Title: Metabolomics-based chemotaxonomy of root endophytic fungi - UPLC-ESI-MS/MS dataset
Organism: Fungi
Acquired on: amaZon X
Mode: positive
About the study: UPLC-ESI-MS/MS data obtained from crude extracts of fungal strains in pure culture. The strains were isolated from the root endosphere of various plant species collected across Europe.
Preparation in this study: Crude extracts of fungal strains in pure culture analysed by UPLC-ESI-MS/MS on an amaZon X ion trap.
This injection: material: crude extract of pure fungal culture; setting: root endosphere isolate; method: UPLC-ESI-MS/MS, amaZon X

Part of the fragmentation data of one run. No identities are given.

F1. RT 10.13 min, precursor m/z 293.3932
275.175  100.0
137.057  98.2
165.098  55.8
109.058  29.6
257.141  17.1
191.080  10.7
155.033  10.0
276.160  9.9
119.098  9.6
163.127  9.6
229.202  9.4
239.137  8.6
121.079  7.4
173.054  7.4
169.080  7.3
187.123  6.5
177.103  6.5
107.114  6.0
161.111  5.4
175.068  5.4
215.109  5.0
166.049  4.9
179.105  4.6
131.071  3.8
183.088  3.8
145.113  3.6
171.109  3.6
159.010  3.4

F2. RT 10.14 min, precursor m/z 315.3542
298.237  100.0
270.259  65.0
252.157  34.2
295.072  29.3
279.162  21.8
296.115  15.7
230.067  15.4
270.836  14.9
269.176  13.8
268.173  13.0
271.092  10.4
106.023  10.2
255.178  9.8
297.231  9.7
219.115  9.3
202.960  7.8
168.912  7.0
131.147  6.7
250.181  6.4
212.021  6.3
244.991  5.9
253.240  4.9
227.147  4.9
272.127  4.5
285.147  3.3
173.145  3.3
122.108  3.2
273.178  3.0

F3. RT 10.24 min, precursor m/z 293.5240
275.179  100.0
137.050  71.9
165.082  64.3
109.015  21.8
215.218  18.6
257.185  16.2
163.201  10.9
167.006  9.4
277.076  9.4
276.185  9.1
146.988  8.3
175.094  8.3
131.078  8.1
239.094  7.5
183.149  7.2
155.066  6.8
158.991  6.4
191.074  6.3
193.240  6.0
264.214  5.9
173.052  5.8
229.105  5.8
105.102  5.7
187.157  5.7
162.926  5.6
251.135  5.5
197.058  5.4
222.954  5.3

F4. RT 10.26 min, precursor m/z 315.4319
296.206  100.0
298.207  90.5
297.202  76.4
279.083  56.4
189.147  49.5
270.297  48.0
255.095  47.8
252.312  46.9
227.183  43.8
300.027  41.9
268.211  41.1
203.116  38.9
260.032  38.3
295.327  34.9
250.200  34.4
273.118  33.1
209.094  32.2
300.168  28.1
135.072  27.2
187.133  25.8
206.053  24.5
239.122  22.2
281.022  20.9
160.991  18.6
207.131  18.4
299.175  17.5
257.112  16.5
259.056  16.0

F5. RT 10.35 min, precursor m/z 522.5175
184.049  100.0
504.337  81.2
505.296  23.4
185.060  9.8
506.469  2.3
506.197  2.3
493.272  1.7
467.272  1.2

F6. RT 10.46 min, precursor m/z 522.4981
504.325  100.0
184.054  93.9
505.337  30.5
439.137  22.9
441.167  15.0
397.203  8.1
185.062  7.9
482.316  5.7
458.205  5.1
506.179  4.8
500.532  4.7
503.108  4.5
502.337  4.4
497.601  3.7
503.402  3.7
440.082  3.7
459.437  3.5
499.217  3.4
481.096  3.2
480.160  3.0
351.145  2.9
459.918  2.7
506.365  2.6
472.710  2.5
455.752  2.5
257.939  2.5
512.803  2.4
483.058  2.2

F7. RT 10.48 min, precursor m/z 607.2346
588.221  100.0
605.389  80.9
315.151  78.8
589.300  52.3
590.278  49.9
317.211  37.8
548.373  32.0
589.051  30.5
564.312  24.2
572.382  22.6
587.309  22.0
476.392  20.3
437.256  19.9
527.021  19.9
494.394  18.3
349.149  18.2
295.107  18.1
561.186  17.9
335.228  17.0
310.241  16.9
507.802  16.6
501.178  16.3
457.179  16.2
494.176  15.9
588.390  15.8
549.804  14.9
249.199  14.3
551.197  14.1

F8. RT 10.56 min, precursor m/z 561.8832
543.464  100.0
431.361  74.4
544.415  44.4
525.435  40.7
526.461  33.1
445.394  23.6
433.306  23.2
463.341  16.8
387.314  16.1
419.421  15.1
449.354  14.3
540.347  14.0
544.576  13.5
413.417  13.3
319.231  13.0
435.297  11.8
417.237  11.3
305.181  11.3
450.401  11.0
291.340  11.0
418.396  10.9
427.439  10.7
432.459  10.6
447.405  10.5
403.186  10.4
400.273  10.3
507.453  10.3
446.372  9.8

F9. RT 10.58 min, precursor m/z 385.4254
367.189  100.0
368.204  13.1
339.173  12.8
321.258  11.5
271.211  10.0
349.228  9.9
340.250  9.6
366.196  8.7
257.221  8.0
215.135  7.7
231.121  7.6
325.127  7.4
245.166  7.0
147.105  6.6
217.150  6.5
305.339  6.2
285.141  5.7
225.178  5.7
307.171  5.5
295.100  5.2
255.106  5.2
326.166  5.0
338.306  4.9
229.089  4.7
187.094  4.7
331.099  4.2
205.007  4.0
370.252  3.9

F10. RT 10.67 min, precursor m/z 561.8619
543.341  100.0
542.409  97.1
480.317  42.9
544.306  26.6
525.395  23.8
503.293  20.1
431.296  19.9
445.232  19.3
409.208  18.9
545.383  18.9
515.321  17.0
544.010  16.5
498.265  16.5
538.886  15.7
399.330  15.4
517.372  14.8
501.201  14.5
504.237  14.4
524.391  14.1
433.399  14.1
516.284  14.0
462.260  13.2
331.232  12.5
432.137  12.3
540.777  12.2
293.229  12.0
391.343  11.9
539.418  11.9

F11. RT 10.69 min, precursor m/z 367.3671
321.215  100.0
227.162  87.2
349.176  54.8
229.171  44.2
307.204  28.8
187.165  27.8
225.126  25.7
215.185  25.1
348.067  24.4
157.106  23.1
281.109  19.5
228.194  18.7
271.144  17.6
253.222  17.3
350.101  16.9
297.134  16.8
279.176  16.6
237.154  16.3
293.156  16.0
185.126  15.4
211.183  14.7
305.175  14.6
322.162  13.8
201.162  13.6
283.147  13.6
239.198  13.4
265.091  13.3
267.145  13.1

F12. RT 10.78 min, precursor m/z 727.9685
370.271  100.0
710.413  37.8
708.337  33.5
709.367  26.4
641.300  24.0
339.115  20.3
371.252  14.7
707.758  9.4
372.248  7.9
643.352  7.3
642.269  7.1
354.260  6.5
326.279  5.3
601.224  4.9
707.271  4.9
708.832  4.2
340.135  4.2
692.410  4.2
280.246  4.1
464.272  4.0
690.578  4.0
507.174  3.8
287.173  3.2
711.338  3.2
463.215  2.9
338.331  2.8
644.389  2.6
479.148  2.6

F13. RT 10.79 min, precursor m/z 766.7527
748.464  100.0
749.418  56.1
750.405  19.1
467.218  5.3
469.214  4.8
510.123  4.1
468.240  4.0
746.416  3.3
747.426  3.2
631.451  3.1
731.198  2.9
719.368  2.2
721.246  2.1
705.232  2.0
453.054  1.9
670.610  1.8
704.248  1.8
470.122  1.8
353.011  1.7
711.357  1.7
717.835  1.7
279.043  1.7
248.149  1.5
661.409  1.4
460.169  1.3
261.960  1.3
730.269  1.3
632.376  1.2

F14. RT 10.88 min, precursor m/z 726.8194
370.270  100.0
708.404  69.3
709.354  42.2
371.301  28.0
707.297  16.4
339.147  16.3
643.295  13.9
641.372  12.5
355.186  9.1
690.409  8.9
326.241  7.5
280.302  7.4
710.297  6.6
321.127  6.4
479.153  6.4
356.112  5.7
464.249  5.1
227.149  5.0
245.017  4.9
689.495  4.7
725.257  4.7
337.140  4.6
340.149  3.8
281.231  3.6
223.089  3.5
308.266  3.4
255.132  3.3
708.950  3.2

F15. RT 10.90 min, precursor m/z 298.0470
183.110  100.0
279.178  63.9
184.108  10.8
280.192  9.4
251.176  6.5
278.152  4.5
261.154  3.1
141.141  2.7
139.125  1.6
118.978  1.5
239.928  1.5
252.155  1.4
187.104  1.4
282.928  1.3
243.228  1.1
226.959  1.1
181.134  1.1
208.085  1.1
195.991  1.0

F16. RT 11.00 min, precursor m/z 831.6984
419.188  100.0
435.154  39.7
420.159  21.8
417.199  19.8
637.240  13.8
436.170  8.0
268.078  5.7
269.145  4.5
418.219  3.5
285.159  3.2
814.344  2.8
638.284  2.7
373.211  2.4
813.413  2.4
391.155  2.4
813.051  2.3
784.221  2.3
812.500  2.1
822.275  2.1
793.498  2.1
717.322  2.0
785.369  1.9
375.108  1.9
451.142  1.6
361.112  1.6
623.276  1.5
787.354  1.5
550.803  1.5

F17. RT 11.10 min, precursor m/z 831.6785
419.189  100.0
435.156  50.8
417.205  23.5
420.195  22.3
436.127  13.3
812.486  8.8
811.395  6.5
813.531  6.2
829.539  6.0
814.398  4.6
574.203  4.5
267.116  4.4
391.136  4.3
826.589  3.8
637.192  3.8
418.207  3.7
269.063  3.4
241.106  2.7
268.103  2.5
810.638  2.5
497.168  2.5
375.198  2.4
794.520  2.4
745.266  2.4
437.201  2.1
825.466  2.1
361.193  2.1
729.447  2.0

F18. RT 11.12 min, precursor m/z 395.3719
377.125  100.0
331.199  44.2
349.178  30.4
359.173  30.4
378.226  27.1
243.089  26.7
377.261  25.6
337.128  20.1
350.150  20.1
376.294  16.6
309.183  16.1
335.283  15.9
291.144  15.3
277.127  14.4
319.136  14.1
293.146  14.0
351.173  13.7
307.196  13.1
239.108  12.9
317.025  11.5
333.164  10.8
224.999  10.3
305.124  10.1
268.111  9.5
255.184  9.2
251.080  9.1
269.065  8.9
303.139  7.9

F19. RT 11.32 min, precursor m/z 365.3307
319.212  100.0
347.184  79.7
266.149  78.2
305.195  69.5
185.129  50.4
265.188  48.0
348.209  34.2
133.141  28.9
320.197  28.7
199.127  27.1
267.163  26.1
225.113  25.0
195.029  21.6
306.226  21.4
193.045  20.3
211.099  19.7
187.165  17.1
251.162  16.2
329.134  15.2
295.086  14.8
191.040  14.5
253.147  14.2
249.104  13.4
349.169  13.1
173.107  13.0
223.081  13.0
277.133  12.5
323.153  12.1

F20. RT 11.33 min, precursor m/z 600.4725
546.478  100.0
564.447  71.1
582.475  69.9
547.510  35.1
565.404  21.6
583.439  18.7
566.435  7.6
548.436  6.8
565.565  6.0
563.445  5.9
581.497  4.9
554.541  4.3
584.375  3.6
519.447  2.8
350.286  2.4
537.509  2.1
562.476  2.1
581.869  1.8
583.651  1.8
333.209  1.7
536.524  1.7
415.116  1.6
553.272  1.5
520.500  1.4
540.746  1.2
566.028  1.2
555.296  1.2
552.366  1.2

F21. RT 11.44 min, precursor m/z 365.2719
319.116  100.0
265.184  94.3
266.163  75.7
347.205  73.3
305.172  61.7
349.235  51.4
249.117  47.9
251.142  45.6
133.122  38.6
320.194  36.8
329.179  35.3
223.182  35.1
191.085  29.9
295.151  29.9
193.108  27.7
199.139  27.7
237.127  27.1
211.140  22.7
346.225  22.0
291.304  21.9
303.198  21.4
213.120  21.2
345.176  21.1
277.066  20.7
209.025  20.6
317.269  20.2
185.104  19.6
306.171  19.4

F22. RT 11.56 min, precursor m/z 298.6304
279.152  100.0
278.931  72.6
187.085  71.6
254.241  59.8
243.124  59.0
183.203  51.5
251.064  47.4
177.084  45.6
181.022  44.1
260.116  40.2
193.034  36.8
233.193  36.2
278.303  33.6
135.058  33.5
263.022  30.2
261.209  29.6
241.178  29.0
253.147  28.4
197.053  28.1
268.166  27.1
179.959  25.4
204.116  22.4
199.053  20.6
274.929  19.3
127.084  17.7
121.146  16.4
200.833  14.4
120.104  13.0

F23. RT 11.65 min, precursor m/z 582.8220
546.476  100.0
564.415  48.4
547.467  45.9
548.510  13.4
565.442  9.9
566.057  1.9
566.468  1.6
564.940  1.4
554.379  1.2

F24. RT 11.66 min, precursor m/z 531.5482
349.159  100.0
500.960  64.1
433.052  33.9
457.334  33.0
447.118  32.8
475.272  32.3
431.991  29.3
515.179  25.0
487.356  24.4
245.147  23.6
512.399  21.2
311.272  21.1
513.232  20.5
328.022  20.1
356.303  19.6
429.272  15.8
331.147  15.3
485.165  15.1
420.256  14.8
505.053  13.0
351.201  12.9
404.240  12.6
403.149  12.6
345.960  12.5
520.865  12.3
188.084  11.7
271.186  11.6
439.209  11.5

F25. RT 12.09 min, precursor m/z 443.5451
424.109  100.0
423.138  91.2
427.293  82.1
425.203  79.0
316.025  66.6
426.307  50.8
405.229  50.0
208.991  46.2
283.221  39.0
241.131  36.6
406.334  33.4
379.086  33.0
343.184  32.6
300.243  32.0
387.209  31.2
161.116  30.7
226.959  30.1
423.374  29.4
360.178  28.6
265.084  27.4
324.116  26.0
409.274  25.2
435.260  25.0
288.147  24.2
397.393  24.0
337.022  22.9
283.029  22.3
432.678  22.1

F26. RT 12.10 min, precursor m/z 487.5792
467.356  100.0
470.683  81.7
468.401  81.4
305.136  63.2
479.868  59.2
469.328  52.0
243.011  43.5
469.533  35.8
373.178  30.0
458.273  29.3
316.115  28.6
467.945  27.1
239.085  26.7
441.330  26.5
395.178  24.4
310.239  23.4
485.288  23.0
197.972  22.1
376.178  21.8
291.163  21.7
428.104  20.8
385.022  20.5
471.405  20.2
443.221  20.0
391.274  19.9
455.272  18.2
307.147  18.0
466.335  17.4

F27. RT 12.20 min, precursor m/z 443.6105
425.289  100.0
426.282  32.1
427.281  31.7
424.264  28.6
409.189  26.4
407.240  23.6
427.051  21.8
283.142  20.7
188.115  20.3
398.334  16.6
197.053  14.8
241.115  13.6
399.303  11.5
301.109  11.0
225.209  10.8
319.178  10.5
239.126  10.4
135.104  10.1
373.147  9.8
202.084  9.8
271.053  9.8
232.087  9.6
295.270  9.4
273.084  9.2
397.283  9.1
266.182  8.7
308.037  8.6
381.303  8.5

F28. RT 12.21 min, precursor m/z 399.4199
311.277  100.0
212.206  75.5
379.317  41.3
381.262  25.8
335.178  20.9
382.188  15.4
363.169  15.2
313.171  15.1
271.175  15.1
189.160  10.2
213.139  8.6
315.102  8.2
339.289  8.2
312.184  7.4
323.227  7.2
146.983  7.2
281.135  7.2
173.074  7.1
171.020  6.8
298.085  6.6
314.198  6.6
299.113  6.3
353.081  6.2
229.098  5.7
299.959  5.6
161.140  5.2
176.085  5.1
307.104  5.0

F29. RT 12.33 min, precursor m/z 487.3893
469.038  100.0
470.310  87.4
231.193  75.7
441.186  75.2
468.219  60.9
467.342  57.5
465.282  51.5
359.201  39.4
414.273  39.1
230.216  37.9
329.327  37.7
469.398  36.1
351.678  33.6
386.053  30.7
425.287  28.7
433.304  27.6
310.188  25.1
436.286  23.3
377.366  22.2
257.834  21.9
317.152  21.2
398.025  20.4
477.798  20.4
399.126  20.3
443.371  20.3
197.086  20.0
321.098  19.3
477.272  19.2

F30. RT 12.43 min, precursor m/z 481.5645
355.172  100.0
453.345  23.1
356.156  17.7
465.310  3.0
383.166  1.8
175.116  1.5
463.152  1.5
465.502  1.4
444.227  1.2
371.084  1.2
464.391  1.1
357.207  1.1

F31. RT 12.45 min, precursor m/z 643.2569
546.468  100.0
624.410  90.5
564.497  85.8
547.492  61.6
625.372  50.7
626.376  43.6
582.506  35.5
606.379  32.7
623.536  31.2
565.508  24.0
599.255  17.8
311.083  16.4
627.297  11.7
608.398  10.6
596.401  10.6
315.151  10.5
583.417  10.4
349.142  10.4
461.150  10.0
600.219  10.0
493.237  9.7
347.123  9.6
607.345  9.2
607.604  9.1
459.276  8.8
462.065  8.8
566.425  8.6
639.711  7.9

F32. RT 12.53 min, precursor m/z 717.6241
699.397  100.0
700.420  77.0
337.171  50.2
697.373  43.5
698.371  40.2
315.206  35.6
333.165  31.2
335.170  27.9
689.443  26.1
701.457  25.0
405.160  22.1
407.150  21.4
672.411  20.3
575.332  20.3
473.190  18.9
690.380  17.5
403.066  17.4
605.242  16.9
317.165  15.7
406.191  15.6
671.473  15.3
455.293  14.5
641.410  14.0
419.177  13.3
404.122  12.1
701.108  11.8
425.237  11.7
438.301  10.2

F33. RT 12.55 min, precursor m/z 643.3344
625.369  100.0
624.432  89.1
546.555  40.1
564.435  31.0
623.482  28.4
547.309  25.1
606.415  20.4
581.263  20.2
626.354  19.0
607.370  18.4
563.548  18.3
599.207  17.0
556.243  16.2
547.514  15.8
632.689  15.5
375.273  14.9
473.269  14.0
597.332  13.8
513.302  13.7
627.312  12.4
565.444  12.2
600.267  11.4
633.332  11.2
582.311  10.7
271.165  10.2
353.336  9.6
597.124  8.9
349.150  8.8

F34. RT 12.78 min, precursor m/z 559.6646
517.296  100.0
543.355  76.1
349.200  73.4
398.273  72.1
375.241  41.8
528.303  37.0
525.395  33.2
341.085  32.6
512.867  31.1
485.272  30.0
318.209  27.1
489.272  27.0
427.180  26.5
537.181  23.1
535.209  22.5
326.178  19.3
501.277  19.1
529.836  18.3
525.116  18.2
301.735  18.1
541.299  18.1
557.179  15.9
259.896  15.8
382.147  15.6
331.147  15.0
469.240  14.5
325.084  14.2
403.208  14.0

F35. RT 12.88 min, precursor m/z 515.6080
222.024  100.0
474.178  83.0
371.091  57.7
478.397  52.5
471.491  46.3
207.022  43.5
485.678  41.8
473.209  38.1
369.178  38.0
410.491  37.3
425.246  34.7
228.969  33.4
479.054  31.1
154.959  30.5
489.241  25.4
496.178  22.0
401.178  21.5
305.146  20.8
482.115  19.7
258.178  18.4
336.928  18.1
381.303  17.7
215.147  17.1
469.303  16.3
301.084  14.2
303.053  13.0
386.084  11.9
274.989  9.7

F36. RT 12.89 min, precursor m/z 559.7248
555.224  100.0
223.084  46.6
512.961  38.5
515.512  35.5
552.709  24.5
228.053  21.7
541.352  21.0
425.270  20.5
540.357  20.5
529.116  16.3
543.295  15.8
471.275  15.3
556.295  13.1
328.178  11.9
205.085  11.8
511.227  10.6
380.053  10.4
483.240  9.7
420.179  9.5
539.603  9.4
265.090  9.3
515.171  9.2
518.305  9.0
427.429  8.9
382.178  8.9
465.116  8.4
516.272  8.3
531.366  8.0

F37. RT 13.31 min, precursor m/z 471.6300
460.192  100.0
207.209  60.4
354.147  47.0
467.186  39.7
451.178  33.7
453.897  33.1
452.447  25.1
430.334  21.5
453.211  20.5
408.491  19.5
142.022  18.5
431.084  18.1
406.303  17.9
171.990  17.6
310.187  17.1
469.303  16.7
375.116  16.3
412.991  15.6
445.303  15.0
441.115  14.6
279.053  14.5
428.306  14.2
411.272  14.2
371.272  13.4
327.245  13.2
310.334  11.9
188.184  11.7
455.557  11.5

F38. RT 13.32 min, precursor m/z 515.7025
511.234  100.0
512.224  27.8
499.273  16.5
495.442  15.2
497.298  13.1
404.124  12.6
471.273  10.4
468.351  10.1
459.137  9.4
363.084  9.3
305.123  8.7
310.371  8.2
495.213  8.0
412.147  7.5
513.242  7.3
453.528  6.4
465.147  6.3
329.209  5.7
417.178  5.6
444.209  5.4
454.248  5.3
303.057  5.1
498.289  5.0
405.209  4.7
347.241  4.6
433.834  4.5
231.959  4.3
195.096  4.3

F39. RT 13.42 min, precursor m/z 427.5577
409.230  100.0
408.253  43.5
407.272  30.8
380.350  17.2
285.210  16.0
410.264  15.3
177.198  13.2
301.303  13.1
364.268  12.9
381.389  12.2
172.038  11.7
374.205  10.5
319.242  10.5
365.209  10.4
309.177  10.2
256.209  9.6
313.121  9.0
255.035  8.4
425.140  8.3
397.275  8.2
339.169  8.1
198.995  7.8
161.959  7.6
147.114  7.4
260.234  7.2
279.053  7.2
382.239  6.9
255.277  6.8

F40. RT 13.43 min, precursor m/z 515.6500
511.206  100.0
512.242  19.3
513.298  18.6
443.246  14.7
420.116  11.5
497.220  10.8
349.120  10.8
495.315  9.5
499.269  9.3
496.301  8.7
249.101  8.1
305.103  7.6
470.421  7.0
482.180  6.6
372.258  6.6
471.368  6.5
262.152  6.0
433.263  5.8
459.147  5.4
498.329  5.3
514.147  5.2
397.452  5.0
382.241  4.8
355.155  4.7
226.054  4.7
406.202  4.4
198.965  4.1
427.367  3.9

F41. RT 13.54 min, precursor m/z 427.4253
409.240  100.0
410.352  36.8
408.348  31.5
309.259  27.1
285.168  21.5
241.173  15.6
313.130  13.8
283.124  13.4
327.241  13.1
391.308  12.0
407.152  11.5
279.167  9.7
392.335  9.6
165.088  7.3
337.053  7.2
203.109  7.0
301.146  6.7
379.244  6.6
267.086  6.4
172.052  6.3
281.185  6.2
191.897  5.7
363.198  5.4
271.054  5.2
145.033  5.2
307.084  4.9
257.103  4.9
297.084  4.8

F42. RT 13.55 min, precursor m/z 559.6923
378.298  100.0
378.762  39.7
555.229  17.0
379.266  15.9
513.114  4.5
507.139  3.7
341.282  3.6
557.299  3.4
556.284  2.8
401.161  2.8
543.322  2.6
540.221  2.3
379.770  2.3
539.411  2.2
495.095  2.1
540.466  2.0
436.898  1.8
380.303  1.7
539.184  1.5
402.912  1.4
419.219  1.4
515.503  1.3
541.427  1.3
461.239  1.3
343.351  1.3
499.065  1.2
542.321  1.2
497.201  1.2

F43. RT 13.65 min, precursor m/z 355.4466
255.176  100.0
309.199  87.6
337.231  73.8
213.125  40.5
187.153  38.2
256.184  37.3
215.175  32.7
231.136  29.2
241.108  25.4
295.223  25.2
319.262  24.5
185.092  23.3
173.146  22.9
257.182  22.8
199.114  21.7
229.185  21.5
227.162  21.4
253.133  19.5
259.141  19.4
239.182  18.5
243.118  18.2
299.166  17.6
267.183  17.3
310.229  16.8
217.180  15.3
225.132  14.8
201.138  14.7
338.170  14.0

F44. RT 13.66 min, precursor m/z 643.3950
625.460  100.0
559.319  47.1
641.429  44.8
626.383  38.3
624.423  37.9
623.400  36.6
326.287  31.5
399.269  30.3
509.393  28.8
279.212  27.4
529.350  27.0
415.191  26.3
545.342  24.0
605.323  22.2
627.203  21.8
606.355  21.6
381.153  21.4
537.371  19.8
623.826  19.2
437.867  18.5
599.217  17.7
587.418  17.5
608.527  17.2
303.036  17.1
258.116  17.0
597.250  16.3
564.241  15.9
607.403  15.6

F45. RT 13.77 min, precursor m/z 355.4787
309.202  100.0
337.188  78.8
269.210  62.8
255.241  56.9
213.106  49.1
295.197  48.7
215.042  39.0
147.100  34.1
299.167  27.6
259.104  26.1
241.075  24.2
231.091  23.8
199.092  22.7
257.188  22.6
227.082  22.2
161.150  20.6
256.128  18.8
187.111  18.6
253.203  18.2
229.152  18.2
285.161  17.6
270.196  17.1
163.123  16.8
319.283  16.4
145.105  16.4
119.023  15.5
171.124  15.3
233.116  15.0

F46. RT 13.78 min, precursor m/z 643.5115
585.392  100.0
641.365  87.7
625.364  65.6
599.297  51.2
399.295  46.6
624.329  45.0
515.359  44.6
529.379  43.6
581.214  37.9
626.372  35.4
449.244  33.5
275.027  32.7
367.146  30.7
369.087  24.5
623.327  24.4
381.394  23.7
333.157  23.0
327.284  22.5
619.907  22.0
609.361  21.0
597.389  20.5
626.670  19.9
583.312  19.1
399.897  19.0
624.796  19.0
386.374  18.5
545.297  18.4
429.233  18.1

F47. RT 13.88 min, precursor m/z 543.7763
497.307  100.0
524.438  62.6
249.067  49.4
525.031  48.4
525.466  44.6
248.047  44.1
527.351  39.6
499.083  36.2
339.303  29.8
330.085  28.9
357.084  26.9
439.334  25.9
515.358  25.2
232.866  23.2
526.356  22.5
498.116  21.7
484.337  20.7
520.303  19.0
356.178  18.7
280.145  17.9
189.897  17.6
535.866  16.6
168.998  16.3
509.334  16.2
265.074  15.1
408.272  14.8
359.084  14.8
535.185  14.6

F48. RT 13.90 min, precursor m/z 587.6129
567.447  100.0
569.464  95.0
568.492  85.6
549.473  69.3
330.152  49.5
395.897  46.1
543.345  45.2
349.169  43.2
305.124  36.9
550.623  35.2
467.359  33.9
570.304  32.5
365.338  31.9
542.278  30.4
553.010  29.2
328.285  29.0
569.149  28.1
561.897  28.0
473.964  26.9
324.241  24.7
568.704  23.3
441.272  23.1
333.099  23.0
180.022  22.9
541.374  22.7
341.366  22.6
359.140  22.4
438.178  22.2

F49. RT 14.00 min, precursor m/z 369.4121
323.205  100.0
351.165  93.9
270.250  67.3
269.168  60.9
227.136  41.2
245.110  38.3
215.170  30.9
229.149  30.8
309.217  30.2
187.111  29.2
271.217  28.4
324.202  27.0
255.191  24.3
159.163  23.4
349.276  22.9
173.105  22.4
307.304  21.8
163.164  20.7
273.190  19.6
175.118  18.9
333.248  18.7
199.157  18.4
203.134  17.9
231.169  17.8
119.111  17.4
313.226  17.3
241.161  16.4
281.209  16.4

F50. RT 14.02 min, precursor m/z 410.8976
285.109  100.0
353.272  50.5
391.239  45.1
393.323  44.3
172.120  35.8
287.141  33.3
283.116  30.1
286.066  29.9
267.140  26.7
339.238  26.2
284.138  23.7
189.085  21.6
392.231  21.1
269.227  14.8
173.081  13.7
271.175  11.4
341.280  11.2
229.143  10.3
265.103  10.3
251.117  10.2
321.229  9.5
373.306  9.2
133.139  8.9
217.012  8.8
201.060  8.3
340.286  8.1
234.209  7.7
249.199  7.4

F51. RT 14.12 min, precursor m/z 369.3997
323.216  100.0
351.223  90.1
269.200  57.0
227.131  52.0
270.185  46.9
187.144  40.3
309.183  36.7
245.119  35.9
231.173  32.3
229.148  30.6
352.260  29.5
203.188  26.7
215.145  26.4
255.168  25.9
267.186  25.6
159.110  24.5
149.153  22.3
201.107  21.3
313.225  20.0
257.211  19.1
177.116  18.7
273.108  17.7
307.135  17.6
185.130  17.2
281.230  16.3
241.149  16.2
213.107  16.0
173.109  16.0
